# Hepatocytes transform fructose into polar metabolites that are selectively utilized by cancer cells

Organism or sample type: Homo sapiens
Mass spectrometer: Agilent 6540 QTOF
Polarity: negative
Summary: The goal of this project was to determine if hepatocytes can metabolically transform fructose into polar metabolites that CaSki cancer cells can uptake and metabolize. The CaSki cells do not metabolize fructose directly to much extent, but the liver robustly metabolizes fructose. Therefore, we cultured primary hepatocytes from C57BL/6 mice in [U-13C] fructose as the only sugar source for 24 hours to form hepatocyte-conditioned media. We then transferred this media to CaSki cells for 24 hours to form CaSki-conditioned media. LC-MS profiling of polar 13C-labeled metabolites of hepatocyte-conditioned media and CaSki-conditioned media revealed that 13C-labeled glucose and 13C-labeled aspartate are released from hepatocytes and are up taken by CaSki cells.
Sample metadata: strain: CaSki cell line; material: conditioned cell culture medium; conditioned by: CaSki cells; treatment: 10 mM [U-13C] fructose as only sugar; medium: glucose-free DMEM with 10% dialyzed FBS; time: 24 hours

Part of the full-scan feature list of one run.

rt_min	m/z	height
21.54	430.847	6.6e2
21.54	444.974	6.4e2
21.54	720.275	6.3e2
21.55	186.979	9.8e2
21.55	951.697	8.8e2
21.55	1301.582	6.7e2
21.55	288.974	5.9e2
21.57	131.970	9.2e2
21.57	845.385	7.2e2
21.57	196.872	6.8e2
21.57	393.867	6.6e2
21.59	186.976	1.3e3
21.59	972.693	1.1e3
21.59	426.849	1.1e3
21.59	966.354	8.8e2
21.59	288.973	8.5e2
21.59	165.975	8.2e2
21.59	767.745	7.6e2
21.59	683.771	6.6e2
21.59	294.180	6.3e2
21.59	1232.109	6.0e2
21.59	719.445	5.7e2
21.60	1004.676	8.6e2
21.60	134.976	7.7e2
21.60	984.681	6.9e2
21.60	692.797	5.4e2
21.62	772.251	1.9e3
21.62	1078.659	7.2e2
21.62	149.003	5.5e2
21.64	696.779	1.3e3
21.64	280.987	9.9e2
21.64	878.723	9.4e2
21.64	1182.633	8.0e2
21.64	982.002	7.7e2
21.64	1191.289	7.0e2
21.65	1098.663	1.4e3
21.65	364.880	1.0e3
21.65	116.936	9.1e2
21.65	338.910	7.5e2
21.65	485.859	7.3e2
21.65	446.848	6.2e2
21.67	1109.631	8.1e2
21.67	147.962	7.6e2
21.67	601.813	7.3e2
21.67	817.399	7.3e2
21.67	909.383	6.9e2
21.67	683.782	6.6e2
21.67	1090.138	6.1e2
21.69	580.313	1.4e3
21.69	1155.960	8.7e2
21.69	1226.600	7.6e2
21.69	982.016	7.3e2
21.69	790.071	6.7e2
21.70	580.322	1.2e3
21.70	739.774	1.0e3
21.70	346.871	9.9e2
21.70	860.385	7.7e2
21.70	707.782	6.6e2
21.72	909.718	1.3e3
21.72	655.291	9.8e2
21.72	979.683	8.4e2
21.72	203.991	7.9e2
21.72	732.425	7.8e2
21.74	633.804	1.3e3
21.74	1037.166	9.6e2
21.74	720.763	5.8e2
21.74	684.108	5.6e2
21.75	979.360	1.3e3
21.75	1014.991	9.5e2
21.75	324.891	7.6e2
21.75	653.802	7.0e2
21.75	803.080	6.6e2
21.75	489.861	6.1e2
21.77	580.822	7.9e2
21.77	1285.074	7.0e2
21.77	1275.324	6.3e2
21.77	456.835	6.1e2
21.79	909.044	8.4e2
21.79	536.820	5.8e2
21.80	1099.650	6.9e2
21.82	430.854	7.4e2
21.82	1037.297	6.2e2
21.85	1004.668	6.2e2
21.87	923.376	7.6e2
21.90	1036.969	9.0e2
